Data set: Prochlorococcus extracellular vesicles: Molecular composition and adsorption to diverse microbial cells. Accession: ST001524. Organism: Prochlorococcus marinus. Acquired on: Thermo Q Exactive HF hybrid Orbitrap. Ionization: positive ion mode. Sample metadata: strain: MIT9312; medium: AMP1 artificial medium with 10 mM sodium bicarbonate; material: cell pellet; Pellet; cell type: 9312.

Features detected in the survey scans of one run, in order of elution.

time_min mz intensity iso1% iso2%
11.41 154.990 2.1e5 - -
11.42 98.080 1.2e5 - -
11.42 176.139 8.5e4 - -
11.42 165.077 6.7e4 - -
11.44 166.082 1.4e5 - -
11.44 237.001 6.9e4 - -
11.44 142.054 6.6e4 - -
11.44 156.042 6.0e4 - -
11.45 275.091 1.5e5 - -
11.45 222.057 8.9e4 - -
11.45 126.042 7.4e4 - -
11.45 295.073 7.3e4 - -
11.45 528.354 7.0e4 - -
11.45 271.008 6.8e4 - -
11.47 143.048 2.4e5 - -
11.47 196.057 2.0e5 - -
11.47 142.052 1.9e5 - -
11.47 97.992 1.8e5 - -
11.47 226.021 1.3e5 - -
11.47 140.004 8.2e4 - -
11.47 251.099 6.6e4 - -
11.47 192.138 5.7e4 - -
11.48 313.000 4.2e5 - -
11.48 269.011 2.4e5 - -
11.48 237.083 1.5e5 - -
11.48 314.997 1.2e5 - -
11.48 208.039 9.9e4 - -
11.48 143.067 9.4e4 - -
11.48 267.976 8.3e4 - -
11.48 195.023 8.0e4 - -
11.48 294.040 8.0e4 - -
11.48 396.970 6.8e4 - -
11.48 195.974 6.0e4 - -
11.50 201.039 3.7e5 - -
11.50 152.036 1.5e5 - -
11.50 164.034 6.2e4 - -
11.52 197.009 6.4e5 - -
11.52 225.021 5.3e5 - -
11.52 122.007 3.6e5 - -
11.52 241.019 2.8e5 - -
11.52 184.075 1.3e5 - -
11.52 140.021 1.1e5 - -
11.52 206.103 1.0e5 - -
11.52 223.987 1.0e5 - -
11.52 259.008 9.2e4 - -
11.52 352.981 9.2e4 - -
11.52 179.997 6.0e4 - -
11.52 223.039 5.9e4 - -
11.53 239.021 7.1e5 - -
11.53 183.029 6.0e5 - -
11.53 221.023 5.3e5 26 30
11.53 200.042 3.3e5 - -
11.53 196.017 1.6e5 - -
11.53 160.108 1.3e5 - -
11.53 437.997 1.2e5 - -
11.53 314.002 1.2e5 - -
11.53 120.973 1.1e5 - -
11.53 394.007 8.0e4 - -
11.53 161.999 7.5e4 - -
11.53 221.987 7.3e4 - -
11.53 137.984 7.3e4 - -
11.53 270.012 7.0e4 - -
11.53 498.951 6.5e4 - -
11.53 279.001 6.2e4 - -
11.53 350.017 6.1e4 - -
11.55 238.988 2.1e5 - -
11.55 236.953 1.7e5 - -
11.55 166.046 1.5e5 - -
11.55 318.112 1.4e5 25 -
11.55 454.961 7.9e4 - -
11.55 144.081 7.2e4 - -
11.55 303.959 7.0e4 - -
11.55 438.998 6.9e4 - -
11.55 302.925 6.4e4 - -
11.56 237.987 5.2e5 - -
11.56 240.022 2.8e5 - -
11.56 219.989 2.5e5 - -
11.56 239.985 2.3e5 29 -
11.56 231.983 1.7e5 27 31
11.56 193.057 1.4e5 - -
11.56 253.965 1.2e5 - -
11.56 242.020 9.3e4 - -
11.56 220.990 7.0e4 - -
11.56 112.062 6.1e4 - -
11.58 227.018 1.6e5 - -
11.58 167.013 1.2e5 - -
11.58 88.087 9.9e4 - -
11.58 186.944 7.7e4 - -
11.58 202.040 6.4e4 - -
11.58 91.051 5.8e4 - -
11.59 90.092 6.6e5 - -
11.59 163.033 3.7e5 - -
11.59 199.006 9.7e4 - -
11.59 155.982 6.0e4 - -
11.61 125.045 8.8e4 - -
11.61 183.160 8.1e4 - -
11.61 150.051 7.8e4 - -
11.61 140.067 7.8e4 - -
11.61 143.120 7.1e4 - -
11.61 199.119 5.7e4 - -
11.63 183.073 9.2e4 - -
11.64 105.066 1.1e5 - -
11.64 167.118 6.7e4 - -
11.64 592.069 6.1e4 - -
11.66 111.067 2.3e5 - -
11.66 96.056 1.7e5 - -
11.66 468.082 7.7e4 - -
11.66 150.077 7.1e4 - -
11.66 253.067 7.1e4 - -
11.67 490.090 1.4e5 - -
11.67 273.148 8.4e4 - -
11.67 137.071 7.9e4 - -
11.67 294.093 7.4e4 - -
11.67 194.104 7.0e4 - -
11.67 198.185 6.9e4 - -
11.69 217.130 4.4e5 - -
11.69 143.082 1.1e5 - -
11.69 181.048 8.3e4 - -
11.69 144.102 7.4e4 - -
11.69 191.104 6.6e4 - -
11.69 159.113 5.9e4 - -
11.69 158.129 5.8e4 - -
11.70 137.082 5.2e5 - -
11.70 387.075 5.2e5 29 15
11.70 552.090 4.2e5 43 27
11.70 146.092 4.1e5 - -
11.70 142.061 3.7e5 - -
11.70 123.067 3.0e5 - -
11.70 158.093 1.5e5 - -
11.70 108.056 1.3e5 - -
11.70 130.159 1.2e5 - -
11.70 141.077 9.7e4 - -
11.70 751.161 9.2e4 - -
11.70 853.179 7.8e4 - -
11.70 120.056 7.3e4 - -
11.70 173.082 7.2e4 - -
11.70 143.120 7.1e4 - -
11.70 186.222 6.6e4 - -
11.72 791.179 5.6e5 54 44
11.72 128.082 4.5e5 - -
11.72 144.077 2.2e5 - -
11.72 130.061 1.2e5 - -
11.72 161.082 9.8e4 - -
11.72 157.028 6.3e4 - -
11.72 277.103 6.3e4 - -
11.73 729.190 3.5e5 55 26
11.73 167.048 1.6e5 - -
11.73 87.067 6.8e4 - -
11.75 212.053 2.4e5 - -
11.75 168.069 9.6e4 - -
11.75 428.088 8.9e4 - -
11.75 195.088 7.5e4 - -
11.75 760.177 6.9e4 108 -
11.75 115.095 6.0e4 - -
11.75 313.176 6.0e4 - -
11.76 404.176 6.9e5 17 -
11.76 554.157 3.1e5 33 -
11.76 718.195 2.5e5 108 -
11.76 134.081 2.2e5 - -
11.76 129.077 1.8e5 - -
11.76 401.070 1.1e5 - -
11.76 276.196 1.1e5 - -
11.76 387.088 1.1e5 - -
11.76 630.684 1.0e5 - -
11.76 547.135 9.9e4 - -
11.76 248.113 9.7e4 - -
11.76 447.146 8.9e4 - -
11.76 548.136 8.6e4 - -
11.76 199.181 7.1e4 - -
11.76 290.182 6.5e4 - -
11.76 128.071 6.0e4 - -
11.78 367.090 6.2e5 - -
11.78 343.123 5.5e5 - -
11.78 286.077 5.2e5 16 12
11.78 190.107 5.1e5 - -
11.78 163.060 4.4e5 - -
11.78 723.187 3.8e5 30 -
11.78 707.711 3.7e5 37 -
11.78 289.092 3.6e5 - -
11.78 198.097 3.1e5 - -
11.78 769.210 2.2e5 54 -
11.78 267.083 2.2e5 - -
11.78 704.213 2.1e5 - -
11.78 342.140 2.0e5 - -
11.78 812.251 1.5e5 - -
11.78 697.727 1.4e5 - -
11.78 307.102 1.3e5 - -
11.78 305.071 1.2e5 - -
11.78 335.082 1.1e5 - -
11.78 641.667 7.9e4 - -
11.78 181.051 7.7e4 - -
11.79 470.136 7.0e5 32 16
11.79 536.150 6.4e5 67 -
11.79 702.266 5.2e5 25 -
11.79 411.098 3.3e5 33 -
11.79 177.051 3.2e5 - -
11.79 424.130 3.1e5 - -
11.79 354.108 2.9e5 47 -
11.79 867.284 2.6e5 80 -
11.79 168.065 1.6e5 - -
11.79 743.186 1.3e5 - -
11.79 259.081 1.1e5 - -
11.79 298.077 1.1e5 - -
11.79 219.061 8.5e4 - -
11.79 208.046 7.6e4 - -
11.79 193.134 6.6e4 - -
11.79 144.066 6.0e4 - -
11.81 422.097 5.1e5 18 -
11.81 210.072 4.3e5 - -
11.81 448.166 4.3e5 20 -
11.81 368.113 2.8e5 - -
11.81 204.087 2.5e5 - -
11.81 374.167 1.3e5 - -
11.81 109.029 1.2e5 - -
11.81 169.046 1.2e5 - -
11.81 221.088 1.1e5 - -
11.81 203.053 1.1e5 - -
11.81 207.061 9.3e4 - -
11.81 138.055 9.1e4 - -
11.81 425.114 8.8e4 - -
11.81 102.092 6.7e4 - -
11.81 205.108 6.5e4 - -
11.81 199.119 6.3e4 - -
11.82 696.225 6.9e5 65 -
11.82 349.132 6.8e5 15 -
11.82 533.155 5.3e5 40 -
11.82 362.097 1.5e5 - -
11.82 704.714 1.3e5 - -
11.82 99.045 1.1e5 - -
11.82 368.094 1.1e5 - -
11.82 126.078 7.9e4 - -
11.82 344.127 7.8e4 - -
11.82 184.108 7.2e4 - -
11.82 578.195 6.5e4 - -
11.84 609.678 5.1e5 83 -
11.84 876.232 4.0e5 75 52
11.84 620.663 3.3e5 82 -
11.84 780.736 2.5e5 106 -
11.84 709.682 2.3e5 47 -
11.84 88.040 1.7e5 - -
11.84 617.666 1.6e5 - -
11.84 705.675 1.4e5 118 -
11.84 438.620 1.3e5 - -
11.84 459.652 1.3e5 - -
11.84 190.119 1.3e5 - -
11.84 124.051 1.1e5 - -
11.84 805.178 1.0e5 - -
11.84 795.193 1.0e5 - -
11.84 363.311 9.1e4 - -
11.84 366.913 8.7e4 - -
11.86 165.071 6.8e5 - -
11.86 534.128 2.0e5 - -
11.86 127.062 1.7e5 - -
11.86 832.292 1.6e5 - -
11.86 270.148 1.1e5 - -
11.86 191.093 1.1e5 - -
11.86 170.093 9.9e4 - -
11.86 575.142 9.3e4 - -
11.86 391.284 8.4e4 - -
11.86 528.143 8.0e4 - -
11.87 280.150 5.7e5 - -
11.87 434.188 4.1e5 - -
11.87 769.751 2.8e5 90 -
11.87 184.083 2.4e5 - -
11.87 202.071 2.3e5 - -
11.87 598.693 1.7e5 - -
11.87 806.178 1.3e5 - -
11.87 268.250 1.2e5 - -
11.87 193.109 1.1e5 - -
11.87 88.113 1.1e5 - -
11.87 702.178 1.1e5 113 -
11.87 698.698 9.3e4 - -
11.89 528.123 6.6e5 27 -
11.89 854.262 5.7e5 54 33
11.89 694.189 3.0e5 98 -
11.89 275.072 2.8e5 - -
11.89 683.204 2.1e5 77 -
11.89 180.062 1.8e5 - -
11.89 229.191 1.3e5 - -
11.89 523.632 1.2e5 75 -
11.89 779.700 1.2e5 - -
11.89 111.069 1.1e5 - -
11.89 693.154 1.0e5 - -
11.90 175.108 5.3e5 - -
11.90 712.156 4.0e5 63 -
11.90 157.074 3.8e5 - -
11.90 350.075 3.3e5 - -
11.90 794.188 1.4e5 - -
11.90 768.217 1.0e5 112 -
11.90 703.145 1.0e5 - -
11.92 607.642 2.6e5 80 -
11.92 697.146 1.9e5 - -
11.92 812.139 1.2e5 - -
11.92 695.132 1.1e5 - -
11.92 120.102 9.5e4 - -
11.92 142.120 9.4e4 - -
11.93 659.200 5.5e5 35 18
11.93 189.087 5.5e5 - -
11.93 411.066 3.0e5 15 -
11.93 139.098 2.7e5 - -
11.93 126.074 1.4e5 - -
11.95 517.093 6.1e5 32 -
11.95 559.158 5.0e5 - -
11.95 240.109 3.4e5 - -
11.95 86.061 3.2e5 - -
11.95 828.222 2.2e5 66 27
11.95 851.193 1.6e5 - -
11.95 859.208 1.3e5 - -
11.95 426.047 1.3e5 - -
11.95 596.656 1.0e5 - -
11.96 425.147 5.4e5 26 -
11.96 370.052 3.2e5 - -
11.96 242.223 2.8e5 - -
11.96 94.546 2.1e5 - -
11.96 213.093 1.0e5 - -
11.96 881.181 6.7e4 - -
11.98 147.596 4.0e5 - -
11.98 148.527 3.7e5 - -
11.98 175.072 3.4e5 - -
11.98 664.146 2.2e5 57 -
11.98 86.049 1.5e5 - -
11.98 115.557 1.4e5 - -
11.98 137.065 1.3e5 - -
11.98 129.668 8.9e4 - -
11.98 130.434 6.4e4 - -
11.98 596.120 6.3e4 - -
11.99 244.165 5.4e5 - -
11.99 320.084 3.0e5 - -
11.99 157.170 1.7e5 - -
11.99 148.523 1.7e5 - -
11.99 443.083 1.5e5 - -
11.99 202.109 1.4e5 - -
11.99 519.093 1.2e5 - -
11.99 571.184 1.2e5 - -
11.99 277.097 6.7e4 - -
12.01 594.400 5.6e5 45 -
12.01 131.047 4.9e5 - -
12.01 275.098 4.6e5 - -
12.01 188.067 4.0e5 - -
12.01 480.114 4.0e5 14 -
12.01 270.094 3.5e5 - -
12.01 212.057 3.1e5 - -
12.01 340.099 2.8e5 - -
12.01 447.347 2.8e5 20 -
12.01 780.212 2.7e5 - -
12.01 299.072 2.2e5 - -
12.01 341.062 2.1e5 - -
12.01 180.098 1.9e5 - -
12.01 226.038 1.8e5 - -
12.01 850.191 1.5e5 - -
12.01 286.151 1.3e5 - -
12.01 85.052 6.1e4 - -
12.03 147.077 4.0e5 - -
12.03 349.033 3.3e5 - -
12.03 272.171 3.1e5 - -
12.03 611.189 2.6e5 51 -
12.03 308.091 2.5e5 - -
12.03 172.073 2.3e5 - -
12.03 243.006 2.0e5 - -
12.03 351.033 2.0e5 - -
12.03 440.118 2.0e5 - -
12.03 294.093 6.6e4 - -
12.03 391.284 5.9e4 - -
12.04 229.067 3.5e5 - -
12.04 192.024 3.4e5 - -
12.04 126.055 2.6e5 - -
12.04 671.106 1.9e5 - -
12.04 582.605 1.8e5 73 -
12.04 128.071 1.7e5 - -
12.04 509.090 1.1e5 - -
12.04 846.121 7.7e4 - -
12.04 539.075 5.8e4 - -
12.06 227.034 7.0e5 - -
12.06 268.061 6.4e5 - -
12.06 194.085 4.4e5 - -
12.06 107.061 3.2e5 - -
12.06 85.042 3.1e5 - -
12.06 833.138 2.6e5 41 -
12.06 170.043 2.5e5 - -
12.06 357.063 1.7e5 - -
12.06 82.066 1.6e5 - -
12.06 332.562 1.5e5 - -
12.06 224.046 1.5e5 - -
12.06 208.075 1.4e5 - -
12.07 295.114 7.1e5 - -
12.07 655.127 6.3e5 - -
12.07 656.129 5.0e5 - -
12.07 213.054 3.8e5 - -
12.07 657.128 3.6e5 51 -
12.07 380.079 3.5e5 - -
12.07 679.097 3.0e5 43 -
12.07 677.098 2.8e5 - -
12.07 235.080 2.3e5 - -
12.07 802.182 2.0e5 55 25
12.07 255.084 1.6e5 - -
12.07 848.122 1.5e5 32 -
12.07 581.605 1.5e5 66 -
12.07 644.646 1.4e5 76 -
12.07 111.044 1.4e5 - -
12.07 147.892 1.3e5 - -
